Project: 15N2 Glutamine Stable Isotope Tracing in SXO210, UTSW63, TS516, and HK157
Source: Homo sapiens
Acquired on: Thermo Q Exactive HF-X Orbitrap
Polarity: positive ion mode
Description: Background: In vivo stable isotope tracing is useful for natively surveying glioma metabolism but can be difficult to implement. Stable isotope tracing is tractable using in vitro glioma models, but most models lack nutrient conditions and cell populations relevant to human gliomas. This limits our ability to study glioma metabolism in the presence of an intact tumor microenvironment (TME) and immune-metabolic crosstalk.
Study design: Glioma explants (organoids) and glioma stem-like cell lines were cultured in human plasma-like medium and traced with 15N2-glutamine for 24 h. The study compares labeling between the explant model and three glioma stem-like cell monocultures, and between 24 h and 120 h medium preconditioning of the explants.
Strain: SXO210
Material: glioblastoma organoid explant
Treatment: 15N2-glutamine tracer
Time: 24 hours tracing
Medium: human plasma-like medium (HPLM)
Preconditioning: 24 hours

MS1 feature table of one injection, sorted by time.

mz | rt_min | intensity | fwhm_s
370.294 | 8.03 | 9.7e4 | 11
244.190 | 8.03 | 9.2e4 | 13
297.158 | 8.03 | 9.1e4 | 6
81.070 | 8.03 | 8.6e4 | 15
252.143 | 8.03 | 8.5e4 | 7
85.027 | 8.03 | 8.0e4 | 7
404.175 | 8.03 | 7.2e4 | 11
85.056 | 8.03 | 6.2e4 | 7
103.052 | 8.05 | 2.0e5 | 8
114.073 | 8.05 | 1.3e5 | 24
347.032 | 8.05 | 1.2e5 | 9
213.159 | 8.05 | 1.0e5 | 11
149.068 | 8.07 | 4.3e5 | 5
96.044 | 8.07 | 1.3e5 | 7
109.076 | 8.07 | 1.2e5 | 26
373.097 | 8.07 | 1.1e5 | 10
130.086 | 8.07 | 9.8e4 | 13
126.055 | 8.07 | 7.1e4 | 15
204.122 | 8.07 | 4.8e4 | 10
184.063 | 8.09 | 7.7e5 | 11
165.050 | 8.09 | 1.5e5 | 42
322.908 | 8.09 | 7.8e4 | 11
366.032 | 8.09 | 5.5e4 | 7
86.060 | 8.11 | 2.8e5 | 25
91.054 | 8.11 | 2.4e5 | 8
166.107 | 8.11 | 2.2e5 | 67
210.133 | 8.11 | 1.5e5 | 31
207.123 | 8.11 | 7.6e4 | 33
199.038 | 8.11 | 6.7e4 | 18
152.048 | 8.13 | 4.7e5 | 8
87.044 | 8.13 | 1.8e5 | 18
244.932 | 8.13 | 6.8e4 | 16
133.060 | 8.15 | 3.7e5 | 8
87.055 | 8.15 | 1.2e5 | 23
140.002 | 8.15 | 1.0e5 | 8
203.113 | 8.15 | 8.6e4 | 6
132.065 | 8.15 | 8.6e4 | 18
222.083 | 8.15 | 7.2e4 | 16
299.060 | 8.15 | 6.6e4 | 17
202.180 | 8.15 | 6.5e4 | 40
262.040 | 8.15 | 4.9e4 | 7
105.110 | 8.15 | 4.6e4 | 15
126.102 | 8.17 | 3.1e5 | 85
123.055 | 8.17 | 1.9e5 | 205
338.882 | 8.17 | 1.1e5 | 14
131.118 | 8.17 | 7.8e4 | 34
117.066 | 8.17 | 7.3e4 | 16
518.899 | 8.17 | 6.8e4 | 17
179.063 | 8.17 | 6.8e4 | 10
416.860 | 8.17 | 6.7e4 | 22
75.100 | 8.17 | 5.5e4 | 15
170.096 | 8.17 | 5.5e4 | 9
212.152 | 8.19 | 7.8e4 | 17
380.868 | 8.19 | 6.1e4 | 11
260.906 | 8.19 | 3.1e4 | 13
136.021 | 8.21 | 1.9e5 | 18
119.058 | 8.21 | 1.0e5 | 10
306.911 | 8.21 | 7.9e4 | 17
382.875 | 8.21 | 7.1e4 | 17
113.107 | 8.21 | 6.2e4 | 15
452.320 | 8.21 | 5.2e4 | 23
596.877 | 8.21 | 4.7e4 | 8
212.000 | 8.21 | 4.1e4 | 13
212.085 | 8.21 | 3.5e4 | 13
212.089 | 8.23 | 1.2e5 | 14
118.038 | 8.23 | 9.6e4 | 9
118.064 | 8.23 | 8.5e4 | 14
304.898 | 8.23 | 6.5e4 | 23
118.069 | 8.23 | 5.5e4 | 7
194.102 | 8.24 | 2.6e5 | 31
118.037 | 8.24 | 9.0e4 | 10
118.065 | 8.24 | 7.6e4 | 5
587.245 | 8.24 | 6.1e4 | 18
194.997 | 8.24 | 5.8e4 | 18
347.093 | 8.24 | 5.5e4 | 6
167.106 | 8.24 | 3.2e4 | 11
190.071 | 8.24 | 3.1e4 | 8
151.096 | 8.24 | 3.0e4 | 10
142.097 | 8.26 | 4.5e4 | 13
281.050 | 8.26 | 4.1e4 | 9
92.070 | 8.28 | 1.5e5 | 14
122.106 | 8.28 | 1.1e5 | 40
263.073 | 8.28 | 1.0e5 | 10
176.091 | 8.28 | 7.2e4 | 17
198.185 | 8.28 | 3.5e4 | 14
103.956 | 8.28 | 3.5e4 | 13
238.044 | 8.30 | 1.6e5 | 9
81.045 | 8.30 | 1.3e5 | 122
400.886 | 8.30 | 8.2e4 | 17
206.066 | 8.30 | 6.3e4 | 18
124.039 | 8.30 | 6.1e4 | 24
260.026 | 8.30 | 5.3e4 | 10
118.083 | 8.30 | 5.1e4 | 18
420.317 | 8.30 | 5.0e4 | 20
157.133 | 8.30 | 4.0e4 | 13
140.118 | 8.30 | 3.7e4 | 17
215.093 | 8.30 | 3.4e4 | 5
216.062 | 8.32 | 7.9e5 | 9
200.058 | 8.32 | 1.2e5 | 15
88.039 | 8.32 | 1.2e5 | 9
276.000 | 8.32 | 6.9e4 | 6
157.097 | 8.32 | 5.4e4 | 14
90.086 | 8.32 | 3.9e4 | 25
90.095 | 8.32 | 3.8e4 | 7
232.979 | 8.34 | 8.6e4 | 22
426.045 | 8.34 | 8.6e4 | 9
114.055 | 8.34 | 8.1e4 | 15
123.078 | 8.34 | 6.2e4 | 20
143.081 | 8.34 | 5.2e4 | 45
118.089 | 8.34 | 4.3e4 | 7
209.153 | 8.34 | 3.6e4 | 9
136.061 | 8.36 | 1.9e5 | 46
128.953 | 8.36 | 1.9e5 | 21
184.119 | 8.36 | 1.1e5 | 6
222.054 | 8.36 | 9.3e4 | 57
398.849 | 8.36 | 8.2e4 | 26
194.153 | 8.36 | 7.4e4 | 22
118.064 | 8.36 | 7.0e4 | 19
252.107 | 8.36 | 6.9e4 | 8
98.984 | 8.36 | 6.4e4 | 13
370.051 | 8.36 | 6.1e4 | 8
208.990 | 8.36 | 6.1e4 | 18
119.126 | 8.36 | 5.5e4 | 29
266.172 | 8.36 | 5.1e4 | 8
115.086 | 8.36 | 4.6e4 | 22
86.071 | 8.36 | 3.9e4 | 18
105.070 | 8.36 | 3.8e4 | 8
181.028 | 8.38 | 7.7e5 | 77
206.055 | 8.38 | 4.5e5 | 8
199.180 | 8.38 | 2.0e5 | 44
340.026 | 8.38 | 1.6e5 | 8
198.084 | 8.38 | 1.3e5 | 13
160.901 | 8.38 | 1.1e5 | 15
222.028 | 8.38 | 1.0e5 | 10
559.156 | 8.38 | 7.4e4 | 11
164.127 | 8.38 | 6.1e4 | 22
115.094 | 8.38 | 5.4e4 | 21
185.070 | 8.38 | 4.0e4 | 6
88.050 | 8.38 | 3.2e4 | 18
91.094 | 8.40 | 6.3e5 | 17
72.081 | 8.40 | 5.2e5 | 25
113.070 | 8.40 | 3.6e5 | 9
86.096 | 8.40 | 2.4e5 | 16
90.075 | 8.40 | 1.3e5 | 14
97.076 | 8.40 | 1.2e5 | 7
164.091 | 8.40 | 1.0e5 | 21
465.142 | 8.40 | 8.0e4 | 31
193.001 | 8.40 | 7.4e4 | 18
284.031 | 8.40 | 6.9e4 | 9
178.986 | 8.40 | 4.7e4 | 9
90.084 | 8.40 | 3.4e4 | 10
242.174 | 8.40 | 3.3e4 | 14
124.087 | 8.42 | 5.4e5 | 10
309.087 | 8.42 | 4.7e5 | 11
179.048 | 8.42 | 1.8e5 | 10
125.000 | 8.42 | 1.1e5 | 7
168.068 | 8.42 | 9.5e4 | 17
291.063 | 8.42 | 7.4e4 | 9
519.177 | 8.42 | 7.2e4 | 8
233.914 | 8.42 | 6.9e4 | 23
252.023 | 8.42 | 5.7e4 | 11
77.021 | 8.42 | 5.5e4 | 8
110.060 | 8.42 | 5.2e4 | 8
405.984 | 8.42 | 4.9e4 | 5
212.164 | 8.42 | 4.8e4 | 23
224.127 | 8.42 | 4.5e4 | 23
698.253 | 8.42 | 4.5e4 | 8
270.147 | 8.42 | 3.4e4 | 11
368.027 | 8.44 | 1.8e5 | 10
204.994 | 8.44 | 1.4e5 | 25
233.058 | 8.44 | 1.0e5 | 8
206.991 | 8.44 | 8.6e4 | 18
100.021 | 8.44 | 7.7e4 | 9
154.044 | 8.44 | 6.7e4 | 25
155.081 | 8.44 | 5.5e4 | 41
121.064 | 8.44 | 4.9e4 | 5
85.041 | 8.46 | 7.2e5 | 5
148.094 | 8.46 | 2.2e5 | 11
90.107 | 8.46 | 1.1e5 | 11
214.058 | 8.46 | 1.0e5 | 10
331.069 | 8.46 | 9.0e4 | 13
229.979 | 8.46 | 7.8e4 | 11
162.022 | 8.46 | 6.4e4 | 10
128.081 | 8.46 | 6.1e4 | 24
124.087 | 8.47 | 4.6e5 | 5
446.118 | 8.47 | 3.9e5 | 23
352.053 | 8.47 | 3.4e5 | 9
91.054 | 8.47 | 2.9e5 | 32
374.035 | 8.47 | 1.6e5 | 11
390.009 | 8.47 | 1.4e5 | 14
88.021 | 8.47 | 1.1e5 | 72
225.042 | 8.47 | 1.0e5 | 14
175.089 | 8.47 | 8.3e4 | 38
228.231 | 8.47 | 6.8e4 | 14
193.133 | 8.47 | 6.6e4 | 22
188.091 | 8.47 | 5.8e4 | 49
347.042 | 8.47 | 5.2e4 | 8
154.005 | 8.47 | 5.2e4 | 45
94.065 | 8.47 | 4.5e4 | 20
360.149 | 8.47 | 4.1e4 | 9
